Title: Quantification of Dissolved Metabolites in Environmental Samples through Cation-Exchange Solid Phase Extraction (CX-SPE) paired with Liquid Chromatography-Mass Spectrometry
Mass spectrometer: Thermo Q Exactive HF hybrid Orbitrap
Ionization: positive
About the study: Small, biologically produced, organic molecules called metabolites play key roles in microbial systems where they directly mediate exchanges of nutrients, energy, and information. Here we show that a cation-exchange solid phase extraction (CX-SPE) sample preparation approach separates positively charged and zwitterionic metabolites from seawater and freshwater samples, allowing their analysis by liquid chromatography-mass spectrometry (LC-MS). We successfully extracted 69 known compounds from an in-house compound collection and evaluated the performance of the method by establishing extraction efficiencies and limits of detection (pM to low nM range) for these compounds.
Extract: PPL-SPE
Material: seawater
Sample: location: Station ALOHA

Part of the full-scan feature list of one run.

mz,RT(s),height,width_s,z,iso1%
652.412,101,7.6e4,19,-,-
211.097,101,7.5e4,35,-,-
169.086,101,7.4e4,18,-,-
244.155,101,7.1e4,10,-,-
408.201,101,6.9e4,27,-,-
284.186,101,6.9e4,17,-,-
356.192,101,6.7e4,7,-,-
180.160,101,6.4e4,8,-,-
199.097,101,6.3e4,11,-,-
195.102,101,6.3e4,31,-,-
409.233,101,6.3e4,21,-,-
164.143,101,6.1e4,9,-,-
191.107,101,5.6e4,21,-,-
279.159,101,5.5e4,24,-,-
165.127,101,5.5e4,9,-,-
111.044,101,5.2e4,15,-,-
295.154,101,5.1e4,11,-,-
267.159,101,4.9e4,12,-,-
364.212,101,4.4e4,13,-,-
296.186,101,4.1e4,11,-,-
187.133,102,1.3e5,9,-,-
149.060,102,1.3e5,10,-,-
342.191,102,1.3e5,30,-,-
193.122,102,1.2e5,13,-,-
169.122,102,1.1e5,10,-,-
282.191,102,8.4e4,7,-,-
338.196,102,8.3e4,20,-,-
409.197,102,8.1e4,27,-,-
213.112,102,7.8e4,9,-,-
216.123,102,7.5e4,11,-,-
204.160,102,7.5e4,6,-,-
281.159,102,7.0e4,6,-,-
262.165,102,6.8e4,9,-,-
352.212,102,6.6e4,18,-,-
494.238,102,6.5e4,9,-,-
258.170,102,6.5e4,27,-,-
310.165,102,6.4e4,21,-,-
125.096,102,6.2e4,11,-,-
205.122,102,6.2e4,14,-,-
421.234,102,6.1e4,23,-,-
282.170,102,5.8e4,9,-,-
438.213,102,5.7e4,15,-,-
323.197,102,4.8e4,6,-,-
159.081,102,4.0e4,7,-,-
394.202,103,1.2e5,10,-,-
139.075,103,1.1e5,11,-,-
353.207,103,1.0e5,22,-,-
121.101,103,9.9e4,18,-,-
504.302,103,8.3e4,39,-,-
296.243,103,8.1e4,7,-,-
339.192,103,7.9e4,18,-,-
147.117,103,7.6e4,11,-,-
107.071,103,7.3e4,9,-,-
93.070,103,7.1e4,14,-,-
286.201,103,6.4e4,24,-,-
256.155,103,6.0e4,14,-,-
253.144,103,5.9e4,18,-,-
121.065,103,5.4e4,5,-,-
237.112,103,5.0e4,12,-,-
133.101,104,1.4e5,11,-,-
244.191,104,1.4e5,32,-,-
151.112,104,1.2e5,11,-,-
526.253,104,1.2e5,10,-,-
302.196,104,1.1e5,22,-,-
438.229,104,1.1e5,11,-,-
450.211,104,1.1e5,12,-,-
366.191,104,1.0e5,30,-,-
312.181,104,1.0e5,21,-,-
395.218,104,1.0e5,29,-,-
381.202,104,9.5e4,24,-,-
286.165,104,9.4e4,25,-,-
202.108,104,8.2e4,5,-,-
290.269,104,8.2e4,125,-,-
437.230,104,8.1e4,24,-,-
229.143,104,7.9e4,12,-,-
267.144,104,7.4e4,5,-,-
232.191,104,7.3e4,9,-,-
423.212,104,7.3e4,26,-,-
279.086,104,7.2e4,5,-,-
344.207,104,7.1e4,14,-,-
328.212,104,7.1e4,14,-,-
351.192,104,6.9e4,10,-,-
598.321,104,6.7e4,11,-,-
324.144,104,6.6e4,16,-,-
210.149,104,6.5e4,23,-,-
312.202,104,6.3e4,11,-,-
283.154,104,6.2e4,16,-,-
424.232,104,6.0e4,33,-,-
394.222,104,5.9e4,21,-,-
319.154,104,5.7e4,10,-,-
366.228,104,5.5e4,14,-,-
302.244,104,4.7e4,6,-,-
258.134,104,4.6e4,11,-,-
354.191,105,1.4e5,30,-,-
365.207,105,1.4e5,69,-,-
240.144,105,1.3e5,7,-,-
554.295,105,1.3e5,16,-,-
223.133,105,1.2e5,15,-,-
179.107,105,1.1e5,17,-,-
220.133,105,1.1e5,15,-,-
350.175,105,1.1e5,7,-,-
223.118,105,1.1e5,6,-,-
298.165,105,9.6e4,28,-,-
215.128,105,9.5e4,13,-,-
352.176,105,9.3e4,28,-,-
326.197,105,8.7e4,29,-,-
369.201,105,8.7e4,25,-,-
336.181,105,8.6e4,49,-,-
340.212,105,8.3e4,24,-,-
548.364,105,7.7e4,10,-,-
481.260,105,7.5e4,14,-,-
232.155,105,7.5e4,9,-,-
622.363,105,7.1e4,9,-,-
367.186,105,7.0e4,32,-,-
324.181,105,7.0e4,17,-,-
222.149,105,6.8e4,30,-,-
315.191,105,6.7e4,10,-,-
425.228,105,6.4e4,32,-,-
341.207,105,6.3e4,24,-,-
407.218,105,6.3e4,17,-,-
321.170,105,6.2e4,23,-,-
327.192,105,5.7e4,19,-,-
161.096,105,5.2e4,27,-,-
235.133,105,4.6e4,14,-,-
298.222,106,1.4e5,7,-,-
130.123,106,1.4e5,8,-,-
368.207,106,1.2e5,26,-,-
331.152,106,1.1e5,8,-,-
238.165,106,9.8e4,5,-,-
237.170,106,8.9e4,7,-,-
504.338,106,8.2e4,10,-,-
384.238,106,8.1e4,23,-,-
265.144,106,7.5e4,18,-,-
370.223,106,7.5e4,33,-,-
273.181,106,7.5e4,10,-,-
190.144,106,7.3e4,7,-,-
205.107,106,7.2e4,6,-,-
393.203,106,6.6e4,17,-,-
351.180,106,5.3e4,11,-,-
242.139,106,5.2e4,9,-,-
332.207,106,5.1e4,35,-,-
163.098,106,4.5e4,7,-,-
180.138,107,6.4e4,10,-,-
304.212,107,6.0e4,9,-,-
251.991,107,5.1e4,31,-,-
306.149,107,4.9e4,5,-,-
322.165,107,4.8e4,10,-,-
506.162,108,1.4e5,13,-,-
356.207,108,1.3e5,30,-,-
382.222,108,1.2e5,30,-,-
260.186,108,1.1e5,15,-,-
459.280,108,1.0e5,12,-,-
173.117,108,1.0e5,9,-,-
103.076,108,1.0e5,10,-,-
289.123,108,1.0e5,5,-,-
196.133,108,9.1e4,24,-,-
241.143,108,7.8e4,28,-,-
268.176,108,7.8e4,14,-,-
381.238,108,6.7e4,17,-,-
133.085,108,6.1e4,10,-,-
396.238,108,6.0e4,23,-,-
440.228,108,5.8e4,20,-,-
721.508,108,5.8e4,8,-,-
329.170,108,5.6e4,17,-,-
255.123,108,5.4e4,10,-,-
325.176,108,5.2e4,14,-,-
269.138,108,5.0e4,19,-,-
174.149,109,1.3e5,9,-,-
208.133,109,1.2e5,17,-,-
358.207,109,1.1e5,9,-,-
482.225,109,1.0e5,8,-,-
460.312,109,1.0e5,9,-,-
406.185,109,8.9e4,9,-,-
221.117,109,7.8e4,15,-,-
296.149,109,7.2e4,28,-,-
154.123,109,6.5e4,17,-,-
179.064,109,6.3e4,5,-,-
265.165,109,5.8e4,6,-,-
267.180,109,5.6e4,7,-,-
438.212,109,5.3e4,9,-,-
181.086,109,5.2e4,15,-,-
228.160,109,5.1e4,6,-,-
292.014,109,4.9e4,7,-,-
148.112,110,7.8e4,16,-,-
270.134,110,5.7e4,15,-,-
422.216,111,1.4e5,17,-,-
212.165,111,1.2e5,10,-,-
117.091,111,1.2e5,12,-,-
166.123,111,8.1e4,27,-,-
168.066,111,6.4e4,7,-,-
210.170,112,1.5e5,7,-,-
535.316,112,1.3e5,11,-,-
416.285,112,1.2e5,9,-,-
245.096,112,1.1e5,5,-,-
167.118,112,1.0e5,10,-,-
288.157,112,6.9e4,5,-,-
223.154,112,6.6e4,7,-,-
179.082,112,6.4e4,5,-,-
341.171,112,5.9e4,22,-,-
239.139,113,1.5e5,110,-,-
182.139,113,1.5e5,7,-,-
134.090,113,1.2e5,13,-,-
310.045,113,7.9e4,29,-,-
621.380,113,7.5e4,16,-,-
225.112,113,7.0e4,24,-,-
230.175,113,6.8e4,8,-,-
429.280,113,6.7e4,27,-,-
122.060,113,6.4e4,30,-,-
281.139,113,6.1e4,28,-,-
343.186,113,6.0e4,15,-,-
560.328,113,6.0e4,12,-,-
361.163,113,4.9e4,6,-,-
577.355,114,1.5e5,14,-,-
355.186,114,7.7e4,21,-,-
126.066,114,6.0e4,12,-,-
250.144,114,5.9e4,21,-,-
516.302,115,1.4e5,12,-,-
378.190,115,1.2e5,14,-,-
106.053,115,9.7e4,519,-,-
134.097,115,7.9e4,8,-,-
397.233,115,7.0e4,27,-,-
386.217,115,6.7e4,28,-,-
276.144,115,6.4e4,21,-,-
341.104,115,6.4e4,25,-,-
337.165,115,5.9e4,36,-,-
213.112,115,5.4e4,12,-,-
474.269,115,4.7e4,6,-,-
118.123,115,4.4e4,8,-,-
193.134,116,1.5e5,19,-,-
362.158,116,9.1e4,7,-,-
288.181,116,8.9e4,28,-,-
318.191,116,6.4e4,27,-,-
431.014,116,6.3e4,26,-,-
431.385,116,6.3e4,14,-,-
65.027,116,6.1e4,12,-,-
91.051,116,6.0e4,15,-,-
275.139,116,4.8e4,9,-,-
276.181,116,4.5e4,9,-,-
125.060,117,1.3e5,9,-,-
548.328,117,6.5e4,35,-,-
207.102,117,5.8e4,7,-,-
256.155,117,4.8e4,6,-,-
259.165,118,9.7e4,15,-,-
301.176,118,7.3e4,15,-,-
120.081,118,7.2e4,12,-,-
341.228,118,6.6e4,5,-,-
223.977,118,5.7e4,26,-,-
317.136,118,5.5e4,5,-,-
147.080,118,5.5e4,12,-,-
298.185,118,1.5e5,7,-,-
119.086,118,1.1e5,17,-,-
270.155,118,1.1e5,6,-,-
191.118,118,9.1e4,16,-,-
253.128,118,7.4e4,6,-,-
235.144,118,6.6e4,11,-,-
343.295,118,6.6e4,14,-,-
163.123,118,6.1e4,6,-,-
228.159,118,5.3e4,9,-,-
452.228,118,4.8e4,9,-,-
405.200,119,6.6e4,111,-,-
260.113,119,6.5e4,15,-,-
292.139,119,5.9e4,5,-,-
125.096,119,5.7e4,8,-,-
312.202,119,5.6e4,7,-,-
133.064,119,5.3e4,9,-,-
199.180,119,5.1e4,6,-,-
168.138,119,4.7e4,10,-,-
267.144,120,1.1e5,6,-,-
140.107,120,7.6e4,26,-,-
136.087,120,5.5e4,21,-,-
385.197,120,5.4e4,11,-,-
624.381,121,8.0e4,14,-,-
432.242,121,7.6e4,12,-,-
151.091,121,7.0e4,6,-,-
262.165,121,4.8e4,9,-,-
261.131,122,1.1e5,6,-,-
172.133,122,9.0e4,26,-,-
396.223,122,7.8e4,11,-,-
174.091,122,6.5e4,8,-,-
651.391,122,6.5e4,10,-,-
148.076,122,6.2e4,7,-,-
130.123,122,5.9e4,7,-,-
185.117,122,5.9e4,15,-,-
146.096,122,4.9e4,8,-,-
580.355,123,1.2e5,13,-,-
297.202,123,1.2e5,7,-,-
354.212,123,7.0e4,8,-,-
564.322,123,6.4e4,7,-,-
176.107,123,6.3e4,13,-,-
273.110,123,6.0e4,4,-,-
221.139,123,5.8e4,5,-,-
282.171,123,5.2e4,4,-,-
366.212,123,4.4e4,13,-,-
198.149,124,1.4e5,9,-,-
137.096,124,1.3e5,25,-,-
181.133,124,1.1e5,12,-,-
141.091,124,1.1e5,9,-,-
318.132,124,7.0e4,4,-,-
216.159,124,6.5e4,4,-,-
315.192,124,5.4e4,17,-,-
226.128,125,8.3e4,5,-,-
147.092,125,5.9e4,7,-,-
179.118,126,1.3e5,19,-,-
274.165,126,1.3e5,11,-,-
197.092,126,1.2e5,8,-,-
352.197,126,1.1e5,14,-,-
430.265,126,7.6e4,8,-,-
287.160,126,7.4e4,16,-,-
476.328,126,5.7e4,10,-,-
99.092,126,5.4e4,11,-,-
262.129,127,1.4e5,10,-,-
401.250,127,1.3e5,9,-,-
357.212,127,1.2e5,8,-,-
252.144,127,1.0e5,6,-,-
298.176,127,9.8e4,21,-,-
385.208,127,7.9e4,6,-,-
188.074,127,7.6e4,7,-,-
607.365,127,7.6e4,15,-,-
522.313,127,7.4e4,13,-,-
566.339,127,6.4e4,16,-,-
121.076,127,6.2e4,5,-,-
163.075,127,5.4e4,9,-,-
440.228,127,5.2e4,9,-,-
546.312,127,4.9e4,8,-,-
96.081,128,1.0e5,16,-,-
307.186,128,5.2e4,4,-,-
721.507,128,4.6e4,5,-,-
157.097,129,1.3e5,9,-,-
177.102,129,1.2e5,19,-,-
563.339,129,1.1e5,13,-,-
360.223,129,1.1e5,12,-,-
72.045,129,1.0e5,6,-,-
520.297,129,1.0e5,7,-,-
253.175,129,1.0e5,4,-,-
129.102,129,9.4e4,8,-,-
162.091,129,8.8e4,22,-,-
311.171,129,8.7e4,8,-,-
262.144,129,5.2e4,7,-,-
227.139,129,4.9e4,7,-,-
118.123,129,3.8e4,8,-,-
502.286,130,8.7e4,10,-,-
107.071,130,8.3e4,12,-,-
160.076,130,8.3e4,9,-,-
137.071,131,1.3e5,10,-,-
165.102,131,1.3e5,28,-,-
222.124,131,9.2e4,6,-,-
310.186,131,7.5e4,6,-,-
150.103,131,5.0e4,5,-,-
386.239,132,1.5e5,6,-,-
245.149,132,1.4e5,8,-,-
519.313,132,1.2e5,8,-,-
140.082,132,1.1e5,9,-,-
478.286,132,1.0e5,10,-,-
284.197,132,7.9e4,20,-,-
133.076,132,6.2e4,4,-,-
336.202,132,5.0e4,8,-,-
184.097,133,1.5e5,9,-,-
476.270,133,1.3e5,5,-,-
219.113,133,5.2e4,14,-,-
263.139,134,1.5e5,11,-,-
224.092,134,1.5e5,6,-,-
182.081,134,1.4e5,6,-,-
266.159,134,1.4e5,4,-,-
398.217,134,1.4e5,11,-,-
368.170,134,1.4e5,5,-,-
272.150,134,1.4e5,6,-,-
105.070,134,1.4e5,8,-,-
111.044,134,1.4e5,8,-,-
249.158,134,1.4e5,7,-,-
344.192,134,1.4e5,11,-,-
434.260,134,1.4e5,7,-,-
326.161,134,1.4e5,6,-,-
167.082,134,1.4e5,6,-,-
278.159,134,1.4e5,7,-,-
332.170,134,1.4e5,5,-,-
184.133,134,1.4e5,6,-,-
286.129,134,1.4e5,5,-,-
158.118,134,1.3e5,13,-,-
316.176,134,1.3e5,12,-,-
299.160,134,1.3e5,7,-,-
294.134,134,1.3e5,5,-,-
193.097,134,1.3e5,7,-,-
475.285,134,1.3e5,4,-,-
296.150,134,1.3e5,6,-,-
276.144,134,1.3e5,4,-,-
295.165,134,1.3e5,8,-,-
253.119,134,1.3e5,4,-,-
250.144,134,1.3e5,7,-,-
206.118,134,1.3e5,8,-,-
396.201,134,1.3e5,6,-,-
97.065,134,1.3e5,6,-,-
140.071,134,1.3e5,8,-,-
372.166,134,1.3e5,7,-,-
282.134,134,1.3e5,6,-,-
207.113,134,1.3e5,7,-,-
298.129,134,1.2e5,6,-,-
302.160,134,1.2e5,8,-,-
284.150,134,1.2e5,6,-,-
288.144,134,1.2e5,37,-,-
316.196,134,1.2e5,6,-,-
